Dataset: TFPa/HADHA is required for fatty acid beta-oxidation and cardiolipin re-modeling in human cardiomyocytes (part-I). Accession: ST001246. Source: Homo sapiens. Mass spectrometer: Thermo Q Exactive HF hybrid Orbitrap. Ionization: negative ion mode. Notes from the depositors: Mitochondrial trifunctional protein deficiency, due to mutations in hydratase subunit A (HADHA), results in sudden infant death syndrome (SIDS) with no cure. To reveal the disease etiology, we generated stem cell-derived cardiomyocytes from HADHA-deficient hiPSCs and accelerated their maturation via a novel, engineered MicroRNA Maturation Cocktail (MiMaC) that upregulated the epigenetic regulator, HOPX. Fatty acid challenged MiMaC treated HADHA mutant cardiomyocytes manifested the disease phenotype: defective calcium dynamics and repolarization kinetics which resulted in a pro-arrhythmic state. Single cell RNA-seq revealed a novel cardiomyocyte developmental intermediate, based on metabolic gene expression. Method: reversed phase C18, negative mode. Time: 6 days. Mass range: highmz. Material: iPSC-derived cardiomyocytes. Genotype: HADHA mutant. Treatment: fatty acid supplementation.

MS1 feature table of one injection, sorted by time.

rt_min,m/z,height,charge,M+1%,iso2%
6.07,1742.2572,2.1e4,1,98,73
6.07,1619.1493,1.9e4,-,-,-
6.07,1706.1489,1.8e4,1,84,-
6.07,1629.1903,1.8e4,-,-,-
6.08,1606.1922,1.9e4,1,84,-
6.09,1687.2676,3.0e4,-,-,-
6.09,1728.2395,2.9e4,1,105,-
6.09,1642.1409,2.7e4,1,51,-
6.09,1672.2620,2.4e4,-,-,-
6.10,1645.2669,3.2e4,-,-,-
6.10,1599.1502,1.8e4,-,-,-
6.10,1597.1637,1.7e4,-,-,-
6.10,1588.1504,1.3e5,1,86,78
6.10,1686.2628,3.0e4,-,-,-
6.10,1633.2056,2.5e4,-,-,-
6.10,1365.0771,2.0e4,-,-,-
6.10,1572.1391,2.0e4,-,-,-
6.10,1673.2607,1.9e4,-,-,-
6.10,1652.1803,1.7e4,-,-,-
6.10,1630.2306,1.7e4,-,-,-
6.10,1277.8444,1.7e4,-,-,-
6.10,1446.0916,6.3e4,1,102,56
6.10,1574.1352,4.6e4,1,101,84
6.10,1210.8049,2.5e4,1,59,-
6.11,1591.1578,5.2e4,-,-,-
6.11,1596.1715,1.9e4,-,-,-
6.11,1366.0810,1.9e4,-,-,-
6.11,1517.1765,9.4e4,1,45,14
6.11,1614.1700,7.2e4,1,84,64
6.11,1535.1839,6.3e4,-,-,-
6.11,1536.0900,5.3e4,-,-,-
6.11,1480.1208,4.0e4,-,-,-
6.11,1470.0891,3.7e4,-,-,-
6.11,1530.2007,2.9e4,1,41,-
6.11,1518.0777,2.6e4,1,104,-
6.11,1469.0779,2.3e4,-,-,-
6.11,1435.0941,1.9e4,-,-,-
6.12,1600.1554,3.9e4,1,94,58
6.12,1598.1697,3.5e4,-,-,-
6.12,1617.1463,2.6e4,-,-,-
6.12,1587.1498,1.7e4,-,-,-
6.13,1648.1865,3.5e4,1,106,83
6.13,1342.1050,2.3e4,1,102,-
6.13,1434.0899,2.1e4,-,-,-
6.13,1632.2089,2.1e4,-,-,-
6.13,1239.7806,1.9e4,1,63,-
6.13,1544.0966,6.1e4,1,80,-
6.13,1537.1010,5.1e4,-,-,-
6.13,1622.1719,4.0e4,1,102,-
6.13,1481.1223,3.6e4,1,67,-
6.13,1570.0730,3.2e4,1,74,-
6.13,1599.1830,3.1e4,-,-,-
6.13,1627.1726,2.5e4,-,-,-
6.13,1578.0693,2.4e4,1,102,109
6.13,1576.0803,1.7e4,1,141,-
6.14,1292.0855,2.1e4,1,68,-
6.14,1572.0501,1.7e4,1,47,-
6.15,1550.1940,1.2e5,1,98,40
6.15,1334.0986,5.5e4,1,102,-
6.15,1504.1169,5.0e4,1,66,-
6.15,1563.2309,3.9e4,1,93,-
6.15,1641.1871,3.7e4,1,58,-
6.15,1470.1213,2.9e4,-,-,-
6.15,1611.1117,2.7e4,-,-,-
6.15,1483.1007,2.6e4,-,-,-
6.15,1575.1915,2.5e4,-,-,-
6.15,1678.0890,2.2e4,1,124,53
6.15,1670.0925,1.7e4,-,-,-
6.15,1602.1021,5.1e4,1,99,-
6.15,1561.1963,4.5e4,-,-,-
6.15,1595.1061,3.9e4,-,-,-
6.15,1598.0865,2.8e4,-,-,-
6.15,1583.0885,1.7e4,-,-,-
6.15,1555.2206,4.7e4,1,100,-
6.15,1282.0942,1.8e4,1,21,-
6.15,1419.0366,1.7e4,-,-,-
6.17,1460.1073,9.5e4,1,76,44
6.17,1469.1174,5.4e4,-,-,-
6.17,1581.0942,2.5e4,-,-,-
6.17,1569.1993,7.7e4,1,47,-
6.17,1589.0855,5.4e4,1,45,-
6.17,1280.0881,4.2e4,1,79,-
6.17,1499.3493,3.5e4,-,-,-
6.17,1557.2231,1.8e4,-,-,-
6.18,1596.0872,7.0e4,1,87,-
6.18,1499.3053,3.2e4,-,-,-
6.18,1401.1056,3.1e4,-,-,-
6.18,1505.1959,2.8e4,-,-,-
6.18,1490.3388,2.7e4,1,105,-
6.18,1366.9628,1.8e4,-,-,-
6.18,1581.2247,1.8e4,-,-,-
6.18,1576.2057,4.1e4,1,83,50
6.18,1509.1873,1.2e5,1,67,26
6.18,1348.1150,3.3e4,1,81,24
6.18,1243.8697,1.9e4,-,-,-
6.19,1392.0944,6.4e4,-,-,-
6.19,1399.0935,5.4e4,-,-,-
6.19,1295.1081,3.5e4,-,-,-
6.19,1498.9008,3.0e4,-,-,-
6.19,1486.1158,2.5e4,-,-,-
6.19,1302.1088,2.5e4,1,118,-
6.19,1365.9646,2.1e4,-,-,-
6.19,1588.0815,5.4e4,-,-,-
6.20,1537.1333,6.7e4,-,-,-
6.20,1391.0906,6.5e4,-,-,-
6.20,1503.1896,5.0e4,-,-,-
6.20,1294.1038,4.3e4,-,-,-
6.20,1400.0998,4.3e4,-,-,-
6.20,1393.0982,3.6e4,1,49,-
6.20,1347.1298,2.7e4,-,-,-
6.20,1244.8746,2.1e4,-,-,-
6.20,1584.1942,8.6e4,1,107,-
6.20,1279.9975,2.3e4,-,-,-
6.20,1487.1200,1.9e4,-,-,-
6.20,1296.1072,1.8e4,-,-,-
6.21,1594.0973,3.8e4,-,-,-
6.21,1357.9489,2.1e4,-,-,-
6.22,1538.1137,1.4e5,1,93,-
6.22,1477.8762,6.8e4,1,67,33
6.22,1543.2141,6.7e4,1,119,66
6.22,1600.1680,3.5e4,1,94,-
6.22,1606.0789,3.0e4,1,69,-
6.22,1609.1174,1.9e4,1,103,-
6.22,1671.0911,1.9e4,-,-,-
6.23,1463.8612,8.9e4,1,89,45
6.23,1417.8558,7.1e4,1,83,48
6.23,1451.8590,5.2e4,1,64,-
6.23,1403.8390,5.0e4,1,77,-
6.23,1564.1363,4.4e4,1,57,-
6.23,1604.0805,4.0e4,-,-,-
6.23,1449.8468,3.9e4,1,81,-
6.23,1622.0973,3.4e4,1,85,38
6.23,1425.1141,2.7e4,1,109,61
6.23,1437.8460,6.5e4,1,91,44
6.23,1632.1048,3.5e4,-,-,-
6.23,1628.1147,3.0e4,1,128,-
6.23,1454.8373,2.5e4,1,84,-
6.23,1614.1017,2.4e4,-,-,-
6.23,1423.8247,2.3e4,-,-,-
6.23,1636.1163,2.2e4,1,83,-
6.24,1575.2491,6.4e4,1,116,-
6.24,1391.8385,6.1e4,1,74,40
6.24,1377.8244,5.1e4,1,74,35
6.24,1552.2336,2.9e4,1,98,-
6.24,1453.8478,2.5e4,-,-,-
6.24,1427.8172,2.0e4,1,69,76
6.24,1612.0942,1.8e4,-,-,-
6.24,1616.1146,1.7e4,-,-,-
6.24,1581.1438,1.4e5,-,-,-
6.24,1609.2671,1.2e5,1,88,-
6.24,1578.2446,8.1e4,1,53,13
6.24,1583.2484,6.4e4,1,62,-
6.24,1602.2720,3.2e4,-,-,-
6.24,1570.2353,2.7e4,1,47,-
6.24,1370.1298,2.7e4,1,114,41
6.24,1586.2479,2.4e4,-,-,-
6.24,1633.0927,1.9e4,1,55,-
6.24,1612.2799,1.8e4,1,43,30
6.24,1424.8334,1.8e4,-,-,-
6.25,1211.7496,3.1e4,-,-,-
6.25,1691.2736,2.0e4,1,93,63
6.25,1603.2710,2.1e4,-,-,-
6.27,1601.2666,3.1e4,-,-,-
6.27,1212.7526,2.3e4,-,-,-
6.27,1585.2683,3.7e4,1,88,54
6.27,1361.8683,2.9e4,1,82,46
6.27,1595.2285,2.1e4,1,25,-
6.29,1603.2402,1.7e4,-,-,-
6.30,1597.1341,5.3e4,-,-,-
6.30,1666.1224,2.6e4,1,52,-
6.30,1643.1280,2.4e4,-,-,-
6.31,1578.2143,3.9e4,-,-,-
6.31,1663.1417,2.8e4,1,111,105
6.31,1642.1182,2.5e4,-,-,-
6.32,1549.1379,1.1e5,-,-,-
6.32,1572.1331,1.1e5,1,96,-
6.32,1638.1130,6.8e4,1,98,-
6.32,1596.1309,5.7e4,-,-,-
6.32,1631.1090,5.4e4,-,-,-
6.32,1570.1119,5.0e4,1,88,-
6.32,1598.1500,4.6e4,-,-,-
6.32,1542.1903,3.4e4,-,-,-
6.32,1426.1176,3.0e4,-,-,-
6.32,1656.1259,2.9e4,1,89,55
6.32,1511.1563,2.4e4,-,-,-
6.32,1645.2492,2.3e4,1,49,-
6.32,1632.1981,2.3e4,1,133,85
6.32,1620.1199,2.1e4,1,94,-
6.32,1655.1243,1.7e4,-,-,-
6.33,1498.1236,1.0e5,1,92,-
6.33,1577.1925,7.3e4,-,-,-
6.33,1636.1212,7.0e4,1,99,-
6.33,1640.1066,5.6e4,1,55,-
6.33,1612.0836,5.5e4,1,112,103
6.33,1630.1078,5.1e4,-,-,-
6.33,1599.1578,3.1e4,-,-,-
6.33,1662.1385,2.9e4,-,-,-
6.33,1425.1153,2.6e4,-,-,-
6.33,1590.0981,2.5e4,1,123,55
6.33,1712.1073,2.2e4,1,108,-
6.33,1261.8516,1.8e4,1,78,44
6.33,1287.8602,1.7e4,1,74,42
6.33,1399.0973,5.0e4,1,97,55
6.33,1610.0963,4.5e4,1,97,-
6.33,1604.0898,3.8e4,-,-,-
6.33,1512.1391,2.9e4,-,-,-
6.33,1606.1921,2.8e4,1,96,-
6.33,1622.1086,2.7e4,1,103,59
6.33,1514.1923,2.6e4,1,66,-
6.33,1427.1306,2.1e4,1,50,-
6.33,1594.1180,2.1e4,1,108,-
6.33,1654.1325,1.9e4,1,78,-
6.34,1596.1068,2.9e4,-,-,-
6.36,1513.1418,2.5e4,-,-,-
6.36,1584.1638,6.2e4,1,76,-
6.36,1608.1884,5.5e4,1,66,-
6.36,1605.0924,3.1e4,-,-,-
6.36,1700.2241,2.5e4,1,111,79
6.36,1618.2198,1.1e5,1,116,64
6.36,1912.3538,6.6e4,1,119,72
6.36,1291.8630,6.0e4,1,86,39
6.36,1520.1318,4.5e4,1,97,-
6.36,1518.1893,3.3e4,-,-,-
6.36,1542.1206,3.3e4,-,-,-
6.36,1740.2858,2.7e4,1,100,56
6.36,1651.1682,2.7e4,-,-,-
6.36,1586.0581,2.3e4,1,119,-
6.36,1544.0960,2.0e4,-,-,-
6.36,1968.3352,2.0e4,1,126,105
6.37,1714.2657,2.8e4,1,109,60
6.37,1215.7818,6.1e4,1,51,-
6.37,1674.2038,5.8e4,1,94,74
6.37,1568.1629,3.1e4,1,107,-
6.37,1309.1124,1.8e4,1,82,-
6.37,1860.3251,4.1e4,1,108,-
6.37,1543.1137,3.7e4,-,-,-
6.37,1646.2704,3.2e4,-,-,-
6.37,1650.1621,3.0e4,-,-,-
6.37,1586.1676,2.5e4,-,-,-
6.37,1660.1914,2.1e4,1,89,-
6.37,1652.1763,1.9e4,-,-,-
6.37,1940.4095,1.8e4,1,96,-
6.37,1648.2729,1.8e4,-,-,-
6.38,1519.1932,2.9e4,-,-,-
6.38,1274.7980,8.6e4,-,-,-
6.38,1647.2748,2.8e4,-,-,-
6.39,1331.1363,2.2e4,1,111,49
6.39,1478.0930,5.9e4,1,97,-
6.39,1275.8010,5.9e4,1,46,-
6.40,1457.1119,8.2e4,-,-,-
6.40,1335.1302,7.1e4,1,89,46
6.40,1260.7820,6.6e4,1,65,28
6.40,1361.1461,4.9e4,1,96,42
6.40,1248.7817,4.7e4,-,-,-
6.40,1610.2155,4.7e4,1,97,53
6.40,1214.7770,4.7e4,-,-,-
6.40,1636.2351,3.2e4,1,100,-
6.40,1905.3549,2.6e4,1,65,33
6.40,1342.7863,1.7e4,1,50,-
6.40,1450.1596,5.6e4,1,85,37
6.40,1249.7856,3.2e4,-,-,-
6.40,1904.3517,2.3e4,-,-,-
6.41,1542.1902,9.3e4,1,89,72
6.41,1234.7660,3.0e4,1,72,-
6.41,1624.1959,2.2e4,1,112,-
6.41,1493.1017,1.8e4,-,-,-
6.42,1492.0904,1.7e4,-,-,-
6.42,1338.8718,3.3e4,1,45,19
6.42,1810.3103,3.1e4,1,106,65
6.42,1862.3366,2.7e4,1,112,68
6.42,1428.0771,1.1e5,1,89,46
6.42,1522.1193,1.1e5,1,92,-
6.42,1474.1229,9.4e4,1,92,-
6.42,1476.1832,7.2e4,1,92,42
6.42,1568.2048,6.8e4,1,102,62
6.42,1496.1024,6.8e4,1,86,-
6.42,1836.3248,5.3e4,1,115,65
6.42,1504.1063,4.7e4,1,98,-
6.42,1397.8900,2.1e4,1,78,36
6.42,1580.0835,1.9e4,1,101,87
6.42,1561.1733,1.8e4,-,-,-
6.44,1431.0907,2.0e4,-,-,-
6.44,1513.0572,3.5e4,1,94,56
6.45,1590.1088,2.7e4,1,100,99
6.45,1311.8522,2.4e4,1,80,45
6.45,1618.1160,1.8e4,1,69,-
6.45,1494.0934,1.8e4,1,74,-
6.45,1533.1453,7.9e4,-,-,-
6.45,1512.0551,3.3e4,-,-,-
6.45,1536.0784,3.1e4,1,99,-
6.45,1585.2009,2.5e4,-,-,-
6.45,1604.1052,2.2e4,1,75,-
6.45,1560.1767,2.1e4,-,-,-
6.45,1373.8415,2.0e4,1,90,-
6.45,1517.0797,2.0e4,-,-,-
6.45,1367.1639,1.9e4,1,57,-
6.45,1502.1940,8.4e4,1,97,43
6.45,1538.0689,7.0e4,1,101,99
6.47,1543.1012,4.1e4,1,92,56
6.47,1556.0989,3.4e4,1,112,-
6.47,1279.1028,2.0e4,1,67,-
6.47,1506.1237,1.4e5,1,96,-
6.47,1562.1085,8.3e4,1,95,78
6.47,1488.1470,3.7e4,1,69,-
6.47,1638.0914,2.6e4,1,89,52
6.47,1542.0788,2.4e4,-,-,-
6.47,1570.1157,2.0e4,-,-,-
6.47,1297.8684,1.9e4,1,63,-
6.47,1644.1165,1.7e4,1,88,-
6.48,1519.1233,6.0e4,1,80,53
6.48,1237.8471,2.1e4,1,71,34
6.48,1463.1367,1.9e4,-,-,-
6.49,1496.1482,1.3e5,1,95,51
6.49,1518.1162,7.2e4,-,-,-
6.49,1630.1349,7.1e4,-,-,-
6.49,1606.0928,4.5e4,1,101,-
6.49,1588.1319,4.4e4,1,71,-
6.49,1611.1261,3.4e4,1,105,52
6.49,1579.1808,2.7e4,-,-,-
6.49,1609.1111,2.7e4,-,-,-
6.49,1707.1243,2.0e4,1,65,37
6.49,1571.1183,1.9e4,-,-,-
6.49,1243.0003,1.8e4,1,82,37
6.49,1583.1060,1.7e4,-,-,-
6.50,1692.1328,1.9e4,1,89,61
6.50,1530.1417,6.5e4,-,-,-
6.50,1564.1753,5.7e4,1,111,45
6.50,1349.8670,2.6e4,1,81,-
6.50,1706.1210,2.1e4,-,-,-
6.51,1700.2856,1.0e5,1,106,62
6.51,1574.1519,9.6e4,1,99,-
6.51,1535.1606,7.7e4,1,52,19
6.51,1631.1385,6.5e4,1,100,-
6.51,1768.3140,6.2e4,1,116,-
6.51,1586.1469,4.3e4,1,99,-
6.51,1624.1200,4.0e4,1,84,-
6.51,1698.1600,3.2e4,1,72,-
6.51,1674.1298,2.1e4,1,88,77
6.51,1359.8227,1.9e4,1,69,80
6.51,1435.1300,8.4e4,1,44,17
6.51,1502.1560,7.7e4,1,88,-
6.51,1602.1969,6.0e4,1,82,38
6.51,1598.1567,3.4e4,-,-,-
6.51,1674.2642,2.8e4,1,91,67
6.51,1656.1425,1.9e4,-,-,-
6.52,1323.8511,7.3e4,1,85,40
6.52,1667.2230,4.1e4,1,112,79
6.52,1383.8724,3.7e4,1,74,-
6.52,1601.2137,3.7e4,-,-,-
6.52,1759.2505,2.3e4,1,137,66
6.52,1773.2595,2.3e4,1,92,76
6.52,1705.2431,1.8e4,1,117,-
6.53,1530.2342,8.6e4,1,99,69
6.53,1598.2561,7.4e4,-,-,-
6.53,1579.2588,7.2e4,1,104,64
6.53,1677.2500,6.9e4,1,92,51
6.53,1563.2234,2.6e4,1,63,-
6.53,1341.9631,2.4e4,-,-,-
6.53,1298.1269,2.2e4,1,47,-
6.53,1236.0940,1.9e4,1,83,30
6.53,1631.2471,2.6e4,1,115,65
6.53,1366.1526,1.8e4,-,-,-
6.54,1599.2581,7.7e4,1,60,-
6.54,1820.3363,2.8e4,-,-,-
6.54,1373.1498,2.2e4,1,74,-
6.54,1591.2530,1.1e5,1,94,64
6.54,1361.1454,9.9e4,1,91,45
6.54,1293.1190,8.7e4,1,96,53
6.54,1545.2550,7.8e4,1,29,-
6.54,1375.0955,6.2e4,1,87,54
6.54,1443.1233,5.8e4,1,95,66
6.54,1582.2607,5.3e4,-,-,-
6.54,1489.1862,5.3e4,1,122,-
6.54,1559.2470,4.8e4,1,27,35
6.54,1617.2679,4.6e4,1,126,80
6.54,1844.4277,4.3e4,1,55,27
6.54,1447.1374,4.2e4,1,84,53
6.54,1295.8996,2.3e4,1,77,46
6.54,1227.8751,1.7e4,1,97,-
6.54,1356.8802,5.7e4,-,-,-
6.54,1770.3468,4.8e4,-,-,-
6.54,1730.3972,2.3e4,-,-,-
6.54,1322.1373,2.1e4,1,58,46
6.54,1848.3706,2.0e4,-,-,-
6.54,1342.9664,1.7e4,1,69,-
6.55,1540.2653,5.7e4,-,-,-
6.55,1834.3588,4.3e4,1,106,58
6.55,1415.8990,3.9e4,1,89,-
6.55,1829.3379,2.7e4,-,-,-
6.55,1817.3889,1.8e4,-,-,-
6.55,1709.3533,2.0e4,-,-,-
6.56,1729.3834,3.8e4,-,-,-
6.56,1842.3543,2.5e4,-,-,-
6.56,1624.3495,3.9e4,1,102,57
6.56,1492.2189,3.1e4,1,65,-
6.56,1821.3453,2.9e4,-,-,-
6.56,1670.8552,2.5e4,-,-,-
6.56,1849.3799,2.5e4,-,-,-
6.56,1653.8396,2.3e4,1,75,-
6.56,1816.3388,2.3e4,1,98,-
